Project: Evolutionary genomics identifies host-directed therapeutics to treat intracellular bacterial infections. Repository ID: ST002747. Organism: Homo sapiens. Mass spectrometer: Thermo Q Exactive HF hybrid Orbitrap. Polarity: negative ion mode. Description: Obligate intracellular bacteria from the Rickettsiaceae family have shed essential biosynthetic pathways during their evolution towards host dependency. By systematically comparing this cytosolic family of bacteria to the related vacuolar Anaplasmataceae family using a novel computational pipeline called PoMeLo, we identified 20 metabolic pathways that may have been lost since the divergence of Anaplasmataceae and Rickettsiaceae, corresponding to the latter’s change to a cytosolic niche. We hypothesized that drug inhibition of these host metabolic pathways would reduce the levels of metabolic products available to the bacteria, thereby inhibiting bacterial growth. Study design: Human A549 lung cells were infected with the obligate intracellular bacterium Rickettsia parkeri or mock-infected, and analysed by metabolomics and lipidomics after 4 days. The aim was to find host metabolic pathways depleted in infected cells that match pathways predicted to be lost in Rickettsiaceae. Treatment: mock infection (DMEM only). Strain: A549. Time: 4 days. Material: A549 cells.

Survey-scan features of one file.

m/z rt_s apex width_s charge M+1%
1205.8824 732 1.8e5 17 - -
269.2486 732 6.3e5 44 1 31
1034.8986 732 5.5e5 2 1 89
587.5084 732 4.2e5 25 - -
242.1760 732 3.9e5 49 - -
1138.9580 732 2.2e5 5 1 65
307.0777 732 2.1e5 40 - -
639.5211 732 2.1e5 19 - -
1405.0800 732 2.0e5 14 - -
266.2126 732 2.0e5 13 - -
227.2013 733 6.2e5 53 - -
233.1544 733 5.9e5 53 - -
369.3010 733 2.7e5 33 - -
1044.9210 733 1.9e5 3 1 69
310.2025 733 9.4e5 47 - -
475.4067 733 4.3e5 49 - -
441.2528 733 2.9e5 37 - -
1094.9324 733 2.4e5 5 1 94
221.1543 734 6.7e5 54 - -
292.1920 734 6.4e5 47 - -
1119.8748 734 4.1e5 8 - -
1018.9034 734 3.4e5 2 1 47
339.3267 734 3.0e5 33 - -
368.3615 734 2.7e5 21 - -
1205.9511 734 5.3e5 13 1 84
1316.0759 734 4.0e5 15 - -
353.2160 734 2.9e5 36 - -
1191.9256 734 2.8e5 7 1 57
1099.8799 734 2.6e5 8 - -
1265.9094 734 2.4e5 10 1 88
1101.8780 734 1.1e6 15 1 90
277.1809 734 5.3e5 41 - -
1140.9748 734 2.8e5 3 1 80
280.2363 734 2.8e5 52 - -
1145.9262 734 2.7e5 8 1 88
1070.9308 734 2.1e5 4 1 67
1309.9599 734 2.0e5 15 - -
1336.9973 734 1.8e5 16 - -
1114.9590 735 4.3e5 3 1 90
307.2643 735 4.1e5 411 - -
1143.9250 735 2.2e5 4 - -
239.2014 735 2.2e5 18 - -
1093.8522 735 2.1e5 14 - -
1234.9745 735 2.0e5 13 - -
407.1693 735 1.8e5 22 - -
1088.9437 735 3.6e5 3 1 79
295.2278 735 3.5e5 57 - -
373.1981 735 2.6e5 30 - -
1098.8774 735 2.3e5 7 - -
1206.8835 735 2.0e5 10 1 87
1209.9201 735 1.9e5 3 - -
1058.8752 735 1.8e5 6 - -
1055.8681 736 8.0e5 17 - -
460.3303 736 2.4e5 26 - -
1247.9275 736 2.4e5 13 1 93
1294.9484 736 2.3e5 10 1 92
1249.0011 737 4.1e5 11 1 68
1338.0003 737 2.3e5 5 1 55
459.3272 737 6.4e5 49 - -
1233.9726 737 2.4e5 7 - -
1372.2298 737 2.1e5 2 1 96
1375.2043 737 3.6e5 2 1 120
1358.2134 737 3.3e5 3 1 123
1142.9909 737 3.1e5 3 1 98
293.1430 737 2.3e5 30 - -
353.3426 737 2.3e5 24 - -
1307.9565 737 2.2e5 12 1 112
703.5529 737 2.0e5 31 - -
1348.1837 737 2.0e5 2 1 119
1169.0075 737 1.8e5 2 - -
313.1748 738 2.5e5 29 - -
1318.0785 738 2.5e5 9 - -
283.2567 738 2.3e5 25 - -
1116.9738 738 1.8e5 2 - -
1247.9977 738 4.1e5 10 - -
1406.1016 738 2.5e5 18 - -
285.2707 739 2.3e5 22 - -
1258.0530 739 2.3e5 17 1 57
1251.9690 739 2.2e5 7 - -
1328.0879 739 4.8e5 16 - -
1231.9824 739 2.0e5 15 - -
1317.0788 740 3.7e5 12 - -
1146.8873 740 1.9e5 6 - -
1431.1681 740 5.9e5 22 1 79
1330.0915 740 3.9e5 19 1 48
1443.2704 740 3.6e5 2 1 105
1416.2479 740 1.8e5 2 1 97
1256.0484 740 3.3e5 16 1 111
1426.2779 740 2.9e5 2 1 108
1441.2959 740 2.1e5 2 1 64
397.3322 741 2.3e5 52 - -
435.3422 741 2.2e5 6 - -
1329.0910 742 5.4e5 19 - -
1434.1362 742 4.4e5 12 - -
269.1313 742 2.9e5 30 - -
1319.0459 742 2.8e5 6 1 100
1187.9316 742 2.8e5 7 1 93
239.1286 742 2.4e5 37 - -
1444.1786 742 1.7e5 19 - -
1370.1351 742 7.4e5 20 1 99
